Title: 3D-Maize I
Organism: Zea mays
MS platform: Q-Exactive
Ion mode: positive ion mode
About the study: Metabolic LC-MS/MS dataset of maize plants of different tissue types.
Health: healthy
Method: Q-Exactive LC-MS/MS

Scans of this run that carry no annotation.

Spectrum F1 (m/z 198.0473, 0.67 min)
       m/e        int
---------------------
   85.0295          8
   88.9695          7
   97.0296          6
  100.0762         35
  106.9929          8
  107.9518          5
  114.9726          5
  122.0615          7
  125.0040         25
  125.9623          8
  126.0563          5
  128.9508         85
  130.0879         35
  135.9472         29
  137.0244          8
  138.0563          5
  140.0484          5
  140.0705        100
  141.0748          8
  146.9613         62
  151.0602         13
  152.0717          5
  153.9580         27
  154.0875          6
  155.0481         18
  155.0592         15
  158.0048          5
  158.9636         33
  164.0532          8
  170.0830          8
  174.9871         19
  176.0533          8
  176.9743         15
  179.0555          8
  194.9464         18
  198.0498          6

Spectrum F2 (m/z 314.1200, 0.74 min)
       m/e        int
---------------------
   81.0669          8
   81.0713         28
   85.0298         32
   97.0297         17
  123.8548          4
  127.0406         19
  143.0030          4
  144.9874          5
  145.0508          5
  152.0705        100
  153.0757          6
  166.0880          9
  194.0844         28
  218.0817          6
  258.0843          5
  273.9416          7
  306.8000          5

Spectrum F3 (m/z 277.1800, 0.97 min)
       m/e        int
---------------------
   87.0446         63
   88.0487          2
  149.0255          9
  158.0833          3
  172.0968        100
  173.0866          3
  173.1027         12
  197.9871          6
  213.9249          3

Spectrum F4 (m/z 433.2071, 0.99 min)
       m/e        int
---------------------
   83.0504          7
  101.0610          2
  111.0443         12
  127.0768          6
  129.0562          3
  155.0703        100
  156.0736         13
  173.0810         22
  174.0860          2
  217.1105         14
  389.1813         10
  433.2064         38

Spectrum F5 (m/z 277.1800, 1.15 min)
       m/e        int
---------------------
   86.0612          3
   87.0446         60
   88.0489          4
  149.0235          7
  158.0813          8
  172.0968        100
  173.1003         11

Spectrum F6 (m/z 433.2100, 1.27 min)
       m/e        int
---------------------
   83.0505          7
  111.0442         11
  127.0770          2
  129.0563          6
  155.0703        100
  156.0734         11
  173.0809         21
  217.1068         16
  272.1164          2
  389.1875          7
  390.1888          2
  433.2064         38

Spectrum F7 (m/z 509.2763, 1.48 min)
       m/e        int
---------------------
   84.0818          4
  112.1125         38
  129.1404         53
  130.1437          3
  307.0631          5
  356.3718          3
  364.1247         34
  365.1256         12
  435.1999         17
  436.2041          5
  450.2964          4
  492.2549          6
  495.4254          4
  509.2762        100

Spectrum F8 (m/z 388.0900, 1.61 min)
       m/e        int
---------------------
  111.0453          2
  135.0448          3
  145.0305          5
  155.0703         18
  163.0390        100
  164.0439         11
  173.0835          7
  208.0629          4
  217.1100          4

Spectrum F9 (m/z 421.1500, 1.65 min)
       m/e        int
---------------------
  103.9518          4
  128.0271          4
  137.0485          6
  181.0389          7
  196.0634         64
  197.0663          7
  217.2021          3
  224.0554        100
  225.0593         25
  242.0692         22
  269.9838          4

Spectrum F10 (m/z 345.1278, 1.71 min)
       m/e        int
---------------------
  120.0461         11
  147.0450          3
  148.0393        100
  149.0432          9
  165.0561          2
  166.0523         33
  167.0547          2

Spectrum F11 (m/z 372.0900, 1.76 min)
       m/e        int
---------------------
  119.0498          8
  147.0441        100
  148.0475         11
  163.0413         15
  164.0441          2
  166.0499         16
  194.0448         15

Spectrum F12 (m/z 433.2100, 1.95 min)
       m/e        int
---------------------
   83.0505         10
   85.0298          3
  101.0608          3
  111.0443         17
  127.0767          4
  129.0559          5
  155.0702        100
  156.0758         12
  173.0811         22
  174.0856          2
  177.0928          3
  179.0726          3
  191.1075          3
  193.0889          9
  208.0629          3
  217.1104         14
  219.1053          9
  237.1118         16
  271.0641          7
  389.1844          5
  433.2066         37

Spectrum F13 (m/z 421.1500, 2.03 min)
       m/e        int
---------------------
  137.0472          5
  153.0546          6
  179.0600          3
  181.0368         14
  196.0604         60
  197.0643          8
  224.0250          3
  224.0553        100
  225.0591         15
  242.0656         16
  378.1234          3

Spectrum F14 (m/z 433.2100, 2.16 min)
       m/e        int
---------------------
   83.0504          6
   89.0611          5
  101.0609          3
  111.0444         13
  129.0559          5
  133.0874          4
  155.0702        100
  156.0759         14
  163.0410          7
  173.0809         20
  177.0936          2
  196.0632          5
  202.1089          2
  217.1072         14
  218.1137          2
  237.1157          3
  265.9911          6
  389.1880          7
  433.2069         32

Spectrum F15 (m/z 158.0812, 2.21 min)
       m/e        int
---------------------
   78.9986          7
   86.0616         24
   87.0456          8
   88.9700         10
   90.9492         16
   90.9783          4
   97.0092         37
  102.0348          3
  106.9937         36
  107.9509         11
  108.9601          5
  111.0400          4
  112.0762          6
  113.9655         28
  114.0929          3
  114.9733          6
  124.0481          8
  125.0044        100
  125.9629         17
  128.9527         51
  131.9762         17
  133.0536          4
  135.9473         29
  146.9635         47
  153.9582         23
  158.0836         67

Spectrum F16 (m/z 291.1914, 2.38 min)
       m/e        int
---------------------
   81.0709          2
   87.0455         44
  101.0601         38
  123.1178          4
  143.0950          4
  172.0968        100
  173.1026          9
  186.1123         55
  187.1182          7
  202.1098          3
  268.0153          2

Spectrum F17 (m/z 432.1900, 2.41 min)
       m/e        int
---------------------
   83.0499          4
   85.0298          6
  111.0444          6
  127.0773          2
  129.0564          3
  135.0459          2
  145.0302          3
  155.0703         43
  156.0760          2
  163.0390        100
  164.0422         13
  166.0500         17
  173.0809         11
  181.0499          4
  182.1903          4
  194.0450          5
  217.1071          8
  283.0601          6
  303.0502          5
  307.0809          4
  313.0706          4
  325.0911          7
  334.0624          7
  337.0774          4
  377.0179          5
  389.1795          5

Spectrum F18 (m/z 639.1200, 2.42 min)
       m/e        int
---------------------
   81.0350          8
   85.0296          2
   97.0298          4
   99.0454          3
  109.0300         16
  127.0392         35
  128.0437          3
  137.0233        100
  138.0276          4
  139.0415          2
  179.0365         14
  195.0310          2
  203.0362          2
  287.0550         29
  288.0638          4
  301.0756          8
  302.0760          2
  303.0555         15
  304.0576          4
  305.0649         33
  306.0724          4
  395.0807          3
  530.5812          2

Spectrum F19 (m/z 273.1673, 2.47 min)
       m/e        int
---------------------
   81.0713          2
   84.9609          1
   85.0296          1
   87.0454          1
   95.0867          1
   97.0298          2
   98.9766          1
  100.0772          3
  116.9875          1
  123.1170          6
  128.9870          2
  130.1524          1
  134.9976          1
  143.0030          1
  146.9979          1
  156.1404          2
  158.9992          1
  161.0134          1
  170.9989          1
  237.0307          1
  246.0194         19
  247.0264          2
  261.0344          3
  270.0438          2
  273.1670        100

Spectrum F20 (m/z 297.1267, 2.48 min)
       m/e        int
---------------------
  117.0927          6
  130.9811          6
  133.0664         12
  148.9903         12
  159.0112         51
  160.0154          4
  177.0216        100
  178.0275          7
  251.1891          6
  252.0686         23
  252.1904          2
  253.0753          2

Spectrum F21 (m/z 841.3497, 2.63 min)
       m/e        int
---------------------
  136.0772         12
  138.0933         18
  146.0618          5
  148.0772          6
  150.0928         12
  152.0719          5
  166.0865         71
  182.0833          5
  204.0688         72
  205.0714          7
  281.1318          5
  285.1270         11
  293.1328         15
  297.1231         27
  299.1385         26
  300.1464          6
  309.1261         11
  311.1427          7
  315.1342         20
  325.1182         37
  337.1182        100
  338.1277         21
  339.1373          5
  357.1507         18
  369.1513         15
  464.2264         20
  490.1967         43
  491.2088         19
  522.2239         25
  523.2358         11
  626.2777         11
  629.2636          8
  647.2852         17
  652.2507         30
  684.2897         17
  685.2925          7

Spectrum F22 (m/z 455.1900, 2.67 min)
       m/e        int
---------------------
   85.0294          1
   87.0451          1
   99.0455          1
  155.0334          1
  158.1991          1
  172.0982          2
  228.8239          1
  325.0315         14
  360.0186          1
  361.1100          1
  455.1885        100

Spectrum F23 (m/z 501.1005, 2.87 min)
       m/e        int
---------------------
   79.9944          3
   84.9699          2
   95.0799          2
  145.0311          3
  163.0389         44
  164.0444          4
  177.0565          5
  179.0658          3
  185.0444          6
  263.2617          3
  338.0460          7
  339.0529         19
  340.0528          4
  394.6524          3
  457.3205          3
  501.0987        100

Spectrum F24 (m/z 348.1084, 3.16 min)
       m/e        int
---------------------
   81.0709          3
  123.1188          5
  202.1096          3
  242.0850          6
  286.0764          5
  287.0832          3
  302.1021        100
  303.1050         20
  304.1129          2
  330.0970         19
  331.1062          5

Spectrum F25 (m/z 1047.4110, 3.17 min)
       m/e        int
---------------------
  127.0557          4
  147.0457          7
  162.8122          5
  166.0879          5
  175.0416         27
  197.8574          4
  204.0682          6
  207.0653        100
  208.0714         19
  337.1207          7
  369.1244         26
  377.0644          6
  536.7332          5

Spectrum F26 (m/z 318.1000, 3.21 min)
       m/e        int
---------------------
   81.0710          2
   99.0456          6
  123.1185          5
  257.0683         11
  272.0917        100
  273.0952         21
  300.0867         18

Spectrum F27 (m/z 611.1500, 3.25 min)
       m/e        int
---------------------
   85.0298         10
  147.0441         29
  148.0487          2
  163.0389         47
  164.0434          5
  175.0037          2
  177.0570          3
  287.0551         21
  288.0618          3
  303.0497        100
  304.0535         20
  306.2172          2
  308.9156          2

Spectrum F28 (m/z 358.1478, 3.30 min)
       m/e        int
---------------------
   80.9797          5
   81.0709          8
   86.0612          6
   87.0451          6
   97.0858          5
  123.1180         11
  143.0953          7
  155.0330          5
  196.1729          4
  202.1089         15
  211.0612         20
  255.0878         47
  256.0899          7
  311.1465        100
  312.1560         25

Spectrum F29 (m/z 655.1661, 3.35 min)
       m/e        int
---------------------
  119.0505         10
  147.0453          5
  163.0408          4
  175.0415         35
  176.0444          4
  207.0651        100
  208.0709         14
  241.3024          3
  287.0555         19
  351.1106          4
  497.9564          3

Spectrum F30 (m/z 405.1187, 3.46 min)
       m/e        int
---------------------
   81.0711          5
   85.0297          3
   87.0454          4
  102.1100          3
  121.0683          3
  123.1188         10
  133.1096          2
  143.0951          3
  154.9600          3
  155.0726         10
  173.0835          4
  202.0604          3
  202.1101         11
  223.2390          2
  315.0537          9
  316.0570          3
  331.0810        100
  332.0854         20
  341.6665          3
  389.1891         14
  405.1190         55

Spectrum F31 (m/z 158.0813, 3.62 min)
       m/e        int
---------------------
   78.9985          4
   86.0617         33
   87.0456          8
   87.0647          1
   88.9701          5
   90.9493          8
   90.9783          7
   97.0093         19
   97.1029          1
  100.0770          1
  106.9937         18
  107.9521          4
  112.0775          7
  113.9655         11
  114.0926          2
  114.1301          1
  114.9732          4
  117.0714          2
  123.9469          1
  125.0045         44
  125.9629          8
  128.9528         27
  131.0866          2
  131.9764         10
  135.9474         17
  146.9636         24
  153.9583         13
  158.0837        100

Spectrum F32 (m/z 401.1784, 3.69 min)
       m/e        int
---------------------
   81.0714          8
   84.0819          2
   85.0298          3
  123.1179          4
  143.0950          2
  177.0571          3
  202.1103          7
  236.2825          2
  271.0475          2
  345.6953          2
  350.9913          2
  357.1887         18
  358.1955          3
  401.1780        100

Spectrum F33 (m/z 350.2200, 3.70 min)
       m/e        int
---------------------
   81.0711         31
   90.9784         35
   95.0870         36
  123.1183         52
  143.0958         46
  145.0513         44
  147.0455         52
  202.1104        100
  266.1935         34
  327.3708         34
  343.2563         25

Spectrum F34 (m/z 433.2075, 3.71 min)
       m/e        int
---------------------
   83.0505          7
  111.0445         12
  123.1180          2
  127.0762          2
  129.0560          3
  155.0702        100
  156.0759         11
  173.0834         22
  217.1109         13
  389.1882          7
  390.1901          2
  433.2068         36

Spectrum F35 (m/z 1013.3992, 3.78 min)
       m/e        int
---------------------
   76.9035          2
   77.0476          3
  121.9171          3
  175.0389         22
  204.0670          4
  207.0652        100
  208.0713          6
  244.8132          3
  351.1111          4
  369.1244         14
  649.0882          3
  915.2834          3
  987.0911          3

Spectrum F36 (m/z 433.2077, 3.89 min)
       m/e        int
---------------------
   83.0505          8
  101.0609          3
  111.0444         13
  123.1182          4
  127.0769          6
  129.0564          6
  155.0702        100
  156.0760          8
  173.0834         19
  202.1101          5
  217.1071         12
  389.1805          9
  433.2067         34

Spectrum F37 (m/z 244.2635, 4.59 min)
       m/e        int
---------------------
   81.0664          1
   81.0710          2
   83.0867          1
   85.1025          5
   86.0613          2
   87.0455         38
  100.0768          1
  101.0613         24
  114.0916          8
  155.0716          3
  158.1191          2
  172.0968         22
  184.1458          1
  186.1125         18
  213.0481          1
  229.1844          1
  244.2634        100

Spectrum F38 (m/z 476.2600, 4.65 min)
       m/e        int
---------------------
  133.0649        100
  134.0682         12
  151.0768          3
  279.1220          9
  297.1332         31
  298.1370          7

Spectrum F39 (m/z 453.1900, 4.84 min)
       m/e        int
---------------------
   95.0867          2
  223.7942          1
  373.3513          1
  413.2726          2
  453.1866        100

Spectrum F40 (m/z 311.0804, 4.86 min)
       m/e        int
---------------------
   79.0555          2
   81.0711          4
   83.0862         19
   84.0899          2
   84.9603         15
   93.0711          3
   95.0868          6
   99.0818          6
  107.0871          3
  109.1025          6
  110.9772         14
  119.0867          2
  121.1026          2
  123.1186          3
  128.9861         44
  133.0666          7
  139.1142          2
  146.9965        100
  148.0011          2
  151.1128          2
  165.0094         18
  174.9939         11
  193.0037          3
  201.0072         23
  219.0207         12
  224.2043          2
  239.0633          3
  249.1895          2
  257.0724          4
  265.0788          9
  277.2212         12
  283.0899         11
  295.2268         25
  311.0799         39
